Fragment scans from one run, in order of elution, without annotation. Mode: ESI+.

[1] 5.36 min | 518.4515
mz: 88.1121; 100.1090; 167.0724; 262.2519; 313.2780; 419.3402; 431.3219; 431.3504; 459.2323; 483.3712; 518.4564
Relative intensity: 27; 1; 3; 4; 2; 5; 1; 27; 3; 6; 100

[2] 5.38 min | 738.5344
mz: 118.1243; 184.0710; 281.2488; 421.2652; 423.2717; 439.2577; 439.2746; 545.4879; 549.4900; 605.4696; 623.4986; 696.5737; 703.5108; 708.5262; 709.5341; 711.5419; 721.4291; 721.5261
Relative intensity: 12; 24; 14; 12; 11; 4; 8; 6; 8; 6; 4; 6; 34; 5; 5; 6; 17; 100

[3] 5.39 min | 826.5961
mz: 184.0727; 643.4670; 767.4588; 808.5818; 826.5870
Relative intensity: 18; 3; 4; 100; 79

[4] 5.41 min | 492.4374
mz: 102.1262; 149.0237; 163.1063; 165.0917; 205.1145; 251.0417; 261.1824; 307.1116; 307.1714; 363.1701; 391.2854; 419.2414; 419.9547; 429.3709; 448.3921; 475.1825; 475.2915; 492.4385
Relative intensity: 19; 3; 3; 4; 4; 8; 2; 6; 3; 31; 6; 14; 2; 54; 2; 2; 38; 100

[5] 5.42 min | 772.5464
mz: 184.0723; 529.4801; 653.4765; 711.5425; 712.5446; 770.0743; 772.5477
Relative intensity: 10; 1; 2; 1; 15; 1; 100

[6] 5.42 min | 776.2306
mz: 184.0730; 223.0627; 266.9976; 281.0508; 297.0822; 341.0176; 355.0696; 371.1008; 389.1096; 415.0359; 429.0886; 445.1195; 503.1068; 519.1378; 593.4537; 717.4448; 741.1951; 776.2305
Relative intensity: 2; 9; 7; 24; 9; 20; 51; 60; 5; 5; 31; 34; 23; 9; 6; 7; 26; 100

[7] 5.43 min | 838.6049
mz: 184.0717; 780.5522; 820.6166; 838.6051
Relative intensity: 15; 100; 16; 58

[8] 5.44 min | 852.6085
mz: 184.0722; 575.5029; 793.5316; 834.5968; 852.6053
Relative intensity: 15; 10; 3; 87; 100

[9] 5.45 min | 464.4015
mz: 165.0903; 429.3739; 447.3844
Relative intensity: 11; 100; 17

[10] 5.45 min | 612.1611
mz: 207.0338; 221.0795; 223.0634; 266.9955; 281.0515; 281.0766; 297.0817; 299.0620; 355.0693; 371.1025; 373.0800; 487.0623; 539.2859; 595.0922; 595.1373; 612.1621
Relative intensity: 5; 3; 18; 6; 40; 3; 22; 8; 57; 14; 6; 2; 3; 3; 21; 100

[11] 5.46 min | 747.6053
mz: 184.0727; 689.5584; 729.5883; 747.6013
Relative intensity: 36; 52; 3; 100

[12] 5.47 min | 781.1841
mz: 184.0730; 185.0767; 283.0489; 343.0099; 356.0767; 357.0641; 358.0702; 359.0679; 372.1040; 373.0995; 374.0956; 375.1041; 376.1075; 447.1131; 522.1262; 746.1802; 752.5181; 781.1926
Relative intensity: 20; 2; 2; 1; 1; 2; 2; 1; 2; 3; 2; 1; 1; 1; 1; 2; 2; 100

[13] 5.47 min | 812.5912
mz: 184.0733; 754.5366; 794.5979; 812.5921
Relative intensity: 14; 100; 6; 32

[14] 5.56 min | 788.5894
mz: 184.0734; 730.5375; 770.6123; 788.5865
Relative intensity: 16; 100; 4; 57

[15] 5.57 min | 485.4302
mz: 59.0628; 324.2327; 468.4593; 485.4287
Relative intensity: 33; 4; 3; 100

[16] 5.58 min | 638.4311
mz: 88.1135; 223.0501; 271.2094; 279.1140; 335.1788; 453.1206; 509.1874; 565.2452; 621.3089; 638.4305
Relative intensity: 20; 3; 3; 4; 4; 5; 23; 15; 97; 100

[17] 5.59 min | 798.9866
mz: 184.0690; 184.0764; 391.2927; 780.5532; 780.5945
Relative intensity: 100; 28; 36; 89; 89

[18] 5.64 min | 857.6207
mz: 74.0991; 184.0739; 756.5460; 757.5514; 758.5549; 778.5333; 813.5071; 839.6198
Relative intensity: 4; 14; 100; 11; 4; 4; 8; 8

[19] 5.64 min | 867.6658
mz: 184.0729; 590.5179; 780.5507; 809.5737
Relative intensity: 9; 14; 100; 5

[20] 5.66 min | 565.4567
mz: 59.0636; 177.0906; 362.2027; 370.3592; 429.3730; 445.3266; 489.3919; 505.3279; 505.4501; 547.4183; 547.4711; 548.3333; 548.4144; 565.4585
Relative intensity: 18; 2; 2; 3; 14; 2; 50; 2; 12; 2; 4; 2; 4; 100

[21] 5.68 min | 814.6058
mz: 184.0732; 756.5533; 814.6011
Relative intensity: 12; 100; 27

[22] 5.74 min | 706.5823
mz: 184.0729; 185.0763; 186.0777; 187.0796; 688.5683; 706.5802
Relative intensity: 35; 17; 14; 2; 2; 100

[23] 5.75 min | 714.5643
mz: 184.0725; 542.4898; 573.4864; 666.4808; 703.5728; 704.5797; 714.5550
Relative intensity: 25; 12; 5; 23; 100; 4; 26

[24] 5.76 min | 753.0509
mz: 184.0732; 542.4858; 619.4678; 666.4814; 703.5740; 725.5556; 743.4550; 743.4736; 753.0496
Relative intensity: 36; 9; 10; 18; 76; 100; 7; 5; 23

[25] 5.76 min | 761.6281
mz: 184.0731; 703.5730; 761.6257
Relative intensity: 23; 100; 18

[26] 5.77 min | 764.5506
mz: 184.0734; 185.0743; 186.0763; 579.5203; 623.5021; 667.4711; 703.5613; 703.5856; 704.5720; 705.5734; 706.5759; 725.5607; 726.5460; 726.5739; 734.5292; 734.5579; 764.5540
Relative intensity: 23; 3; 2; 2; 7; 1; 1; 2; 4; 8; 47; 5; 3; 3; 2; 2; 100

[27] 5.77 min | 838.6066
mz: 184.0737; 780.5515; 820.6174; 838.6055
Relative intensity: 12; 100; 5; 29

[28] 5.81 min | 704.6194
mz: 86.0984; 125.0003; 184.0727; 185.0753; 686.5671; 702.3211
Relative intensity: 3; 8; 100; 51; 19; 8

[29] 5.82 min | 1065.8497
mz: 184.0729; 666.4810; 703.5742; 704.5739; 725.5530; 782.5589; 783.5427; 783.5729; 1065.8455
Relative intensity: 15; 12; 100; 4; 61; 10; 4; 5; 51

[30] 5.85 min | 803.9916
mz: 184.0727; 185.0756; 621.4833; 744.5568; 745.4760; 745.5565; 782.5704; 783.5700; 784.5754
Relative intensity: 44; 5; 18; 7; 18; 100; 40; 61; 28

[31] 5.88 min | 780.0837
mz: 184.0729; 595.4639; 596.4734; 597.4836; 719.4612; 720.4680; 721.4694; 752.5679
Relative intensity: 100; 7; 28; 11; 7; 28; 12; 3

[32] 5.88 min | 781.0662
mz: 184.0734; 185.0754; 597.4744; 721.4687; 756.5528; 757.5603; 778.5356; 779.5414
Relative intensity: 100; 6; 6; 6; 12; 10; 9; 9

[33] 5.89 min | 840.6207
mz: 184.0727; 782.5676; 822.6227; 840.6150
Relative intensity: 11; 100; 7; 35

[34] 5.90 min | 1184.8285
mz: 184.0742; 622.5055; 725.5435; 729.5820; 729.6038; 730.5901; 731.5798; 738.5650; 751.5640; 752.5773; 776.5956; 782.5715; 804.5468; 805.5366; 806.5526; 812.5505; 1154.8617; 1184.8219
Relative intensity: 5; 2; 2; 15; 5; 8; 2; 2; 11; 2; 4; 6; 9; 6; 3; 2; 3; 100

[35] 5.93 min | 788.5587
mz: 184.0725; 603.5327; 647.5007; 729.4982; 729.5932; 730.5911; 788.5597
Relative intensity: 19; 7; 17; 3; 5; 70; 100

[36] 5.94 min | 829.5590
mz: 184.0718; 185.0756; 624.5046; 645.4865; 646.4859; 729.5927; 769.4745; 770.4785; 770.5681; 771.5690; 811.6028; 829.5526
Relative intensity: 8; 1; 1; 2; 10; 1; 1; 14; 1; 15; 3; 100

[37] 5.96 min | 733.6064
mz: 125.0002; 184.0730; 185.0760; 731.2053
Relative intensity: 6; 100; 47; 9

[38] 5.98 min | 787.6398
mz: 184.0739; 185.0767; 659.4309; 727.5496; 727.5781; 728.4767; 729.5890
Relative intensity: 29; 4; 3; 4; 4; 7; 100

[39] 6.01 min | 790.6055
mz: 184.0737; 369.3511; 649.5184; 732.5519
Relative intensity: 19; 8; 13; 100

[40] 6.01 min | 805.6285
mz: 184.0733; 622.4919; 732.5570; 745.4724; 746.4790; 782.5711; 783.5671; 787.6188; 805.6186
Relative intensity: 26; 3; 1; 1; 3; 4; 1; 1; 100

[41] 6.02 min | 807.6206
mz: 86.0985; 125.0004; 184.0730; 184.9620; 185.0754; 496.3399; 497.3440; 804.9854
Relative intensity: 4; 10; 100; 4; 39; 3; 4; 20

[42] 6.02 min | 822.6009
mz: 184.0730; 185.0777; 627.5284; 735.5495; 764.5596; 804.5616; 807.5726; 822.5936
Relative intensity: 15; 1; 1; 1; 22; 2; 6; 100

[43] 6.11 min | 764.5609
mz: 184.0724; 575.5074; 579.5344; 623.5013; 758.5633; 764.5565
Relative intensity: 11; 1; 1; 31; 1; 100

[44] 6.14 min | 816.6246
mz: 184.0736; 758.5675; 816.6161
Relative intensity: 13; 100; 25

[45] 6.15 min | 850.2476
mz: 267.0003; 281.0481; 297.0799; 341.0186; 355.0707; 371.1027; 389.1061; 415.0389; 429.0881; 445.1273; 503.1041; 519.1332; 577.1310; 815.1841; 815.2122; 850.2464
Relative intensity: 2; 7; 3; 13; 39; 29; 3; 1; 15; 14; 9; 4; 7; 1; 16; 100

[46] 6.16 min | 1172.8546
mz: 184.0758; 745.4786; 758.5560; 758.5818; 759.5567; 780.5572; 781.5551; 782.5735; 783.5625; 804.5490; 805.5510; 805.5860; 1044.7010
Relative intensity: 16; 3; 34; 22; 17; 61; 32; 67; 39; 100; 42; 8; 4

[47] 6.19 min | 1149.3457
mz: 184.0730; 758.5690; 759.5734; 760.5771; 780.5507; 781.5503; 782.5667; 1149.3381
Relative intensity: 9; 100; 23; 5; 35; 31; 44; 24

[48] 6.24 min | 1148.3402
mz: 184.0721; 721.4677; 730.5788; 746.5731; 753.5795; 754.5562; 758.5637; 759.5750; 780.5476; 784.5918; 785.5684; 1148.3408
Relative intensity: 8; 9; 4; 7; 4; 3; 100; 5; 97; 12; 4; 50

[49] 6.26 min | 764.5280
mz: 579.5338; 623.5027; 764.5354
Relative intensity: 100; 32; 64

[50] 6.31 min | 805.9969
mz: 184.0726; 185.0782; 623.5012; 747.4911; 747.5718; 784.5843; 785.5869; 786.5873
Relative intensity: 34; 3; 10; 14; 5; 67; 100; 49

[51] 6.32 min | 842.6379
mz: 184.0733; 784.5826; 842.6313
Relative intensity: 11; 100; 24

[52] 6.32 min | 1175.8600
mz: 184.0712; 746.5689; 748.5708; 758.5639; 759.5672; 759.5884; 780.5150; 781.5386; 782.5623; 784.5821; 785.5829; 786.6011; 787.5843; 806.5632; 807.5667; 807.5883; 808.5900; 809.5626
Relative intensity: 12; 5; 6; 27; 7; 5; 6; 10; 16; 100; 58; 7; 11; 4; 9; 5; 24; 6

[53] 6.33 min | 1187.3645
mz: 184.0725; 623.4927; 747.4950; 784.5850; 785.5921; 806.5649; 807.5700; 1187.3583
Relative intensity: 5; 4; 8; 73; 4; 100; 3; 36

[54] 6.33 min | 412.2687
mz: 86.0962; 110.9746; 124.9970; 125.0054; 162.9462; 163.0141; 166.0534; 295.1887; 296.1910; 319.1915; 320.1976; 321.2039; 345.2068; 346.2126; 395.2655; 395.3817; 412.2720
Relative intensity: 6; 3; 4; 3; 8; 10; 4; 18; 9; 52; 37; 11; 100; 84; 6; 27; 61

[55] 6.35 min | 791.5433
mz: 184.0723; 185.0755; 606.5505; 649.5160; 650.5213; 732.5048
Relative intensity: 100; 14; 7; 8; 93; 4

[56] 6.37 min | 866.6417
mz: 184.0723; 808.5836; 848.6512; 866.6403
Relative intensity: 11; 100; 6; 33

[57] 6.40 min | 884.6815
mz: 184.0735; 605.5432; 606.5485; 607.5585; 767.5845; 784.5844; 785.5861; 797.5861; 811.6027; 824.5505; 867.5948
Relative intensity: 30; 4; 7; 16; 10; 100; 15; 16; 6; 3; 4

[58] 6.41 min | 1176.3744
mz: 184.0735; 732.6092; 766.5721; 767.5775; 768.5792; 772.5875; 784.5837; 785.5808; 786.5860; 806.5695; 808.5748
Relative intensity: 8; 3; 31; 21; 9; 3; 100; 14; 3; 4; 6

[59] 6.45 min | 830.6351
mz: 184.0726; 647.4996; 743.5788; 771.4942; 772.5857
Relative intensity: 13; 10; 8; 11; 100

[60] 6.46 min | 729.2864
mz: 184.0720; 398.2596
Relative intensity: 100; 5

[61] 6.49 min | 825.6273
mz: 184.0730; 185.0757; 186.0763; 601.5192; 742.5727; 766.5718; 767.5774; 823.6039
Relative intensity: 34; 8; 4; 5; 10; 9; 100; 3

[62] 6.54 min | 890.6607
mz: 184.0725; 264.2710; 415.3517; 433.3607; 530.5279; 530.5432; 548.5429; 566.5566; 603.5377; 705.5782; 710.5856; 760.5829; 761.5834; 762.5816; 772.5945; 834.6172; 872.6505; 890.6588
Relative intensity: 10; 3; 2; 3; 3; 2; 23; 2; 2; 5; 2; 8; 21; 4; 2; 5; 56; 100

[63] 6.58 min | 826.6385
mz: 184.0723; 725.5319; 766.5979; 768.5875; 826.6389
Relative intensity: 19; 3; 6; 82; 100

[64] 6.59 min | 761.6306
mz: 86.0979; 124.9995; 184.0716; 184.8561; 184.9601; 185.0741; 496.3387; 497.3425; 759.1506
Relative intensity: 5; 11; 100; 5; 6; 41; 3; 5; 22

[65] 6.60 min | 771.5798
mz: 184.0729; 185.0756; 599.5035; 723.4938; 760.5850; 761.5850
Relative intensity: 100; 16; 7; 11; 75; 4

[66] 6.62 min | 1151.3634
mz: 184.0722; 723.4885; 760.5822; 782.5652; 783.5731; 1151.3574
Relative intensity: 7; 8; 81; 100; 4; 43

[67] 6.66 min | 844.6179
mz: 184.0734; 786.6002
Relative intensity: 13; 100

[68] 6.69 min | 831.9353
mz: 184.0724; 185.0741; 744.6060; 748.5781; 773.6057; 786.6029; 810.5966; 811.6046; 812.5931; 812.6370
Relative intensity: 64; 4; 5; 5; 11; 27; 100; 83; 11; 6

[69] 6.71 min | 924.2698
mz: 221.0843; 223.0629; 266.9980; 281.0518; 297.0800; 341.0146; 355.0690; 371.1016; 415.0378; 429.0896; 445.1220; 503.1113; 519.1348; 593.1522; 667.1643; 873.1812; 889.2363; 924.2675
Relative intensity: 1; 1; 2; 5; 2; 6; 21; 20; 1; 16; 12; 3; 4; 1; 1; 1; 11; 100

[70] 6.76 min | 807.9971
mz: 184.0724; 185.0768; 786.6002; 787.6043; 788.6009
Relative intensity: 45; 5; 75; 100; 42

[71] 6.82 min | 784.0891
mz: 124.9990; 184.0732; 185.0750
Relative intensity: 3; 100; 7

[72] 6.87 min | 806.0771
mz: 184.0726; 185.0770; 502.3302; 506.3552; 507.3508; 603.5378; 604.5519; 663.9370; 665.9558; 718.5733; 747.5977; 747.6198; 782.5985; 786.5970; 787.6088; 797.5643; 797.5917; 806.0734
Relative intensity: 14; 2; 7; 4; 1; 2; 2; 3; 2; 2; 4; 2; 1; 7; 5; 1; 1; 100

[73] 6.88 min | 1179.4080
mz: 184.0708; 744.5751; 760.5878; 766.5834; 774.6125; 775.5970; 786.6010; 787.5954; 788.6212; 794.6104; 796.5818; 796.6343; 808.5718; 809.5494; 809.6019; 812.5967; 812.6279; 813.6406
Relative intensity: 8; 8; 5; 6; 12; 16; 100; 8; 5; 20; 15; 7; 10; 4; 6; 5; 4; 6

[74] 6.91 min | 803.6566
mz: 184.0727; 185.0768; 744.5841; 745.5908; 803.6512
Relative intensity: 21; 2; 4; 52; 100

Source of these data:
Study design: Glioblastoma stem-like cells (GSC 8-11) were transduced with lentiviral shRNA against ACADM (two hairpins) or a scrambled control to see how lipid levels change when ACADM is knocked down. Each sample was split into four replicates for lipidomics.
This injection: run type: pooled QC
Study: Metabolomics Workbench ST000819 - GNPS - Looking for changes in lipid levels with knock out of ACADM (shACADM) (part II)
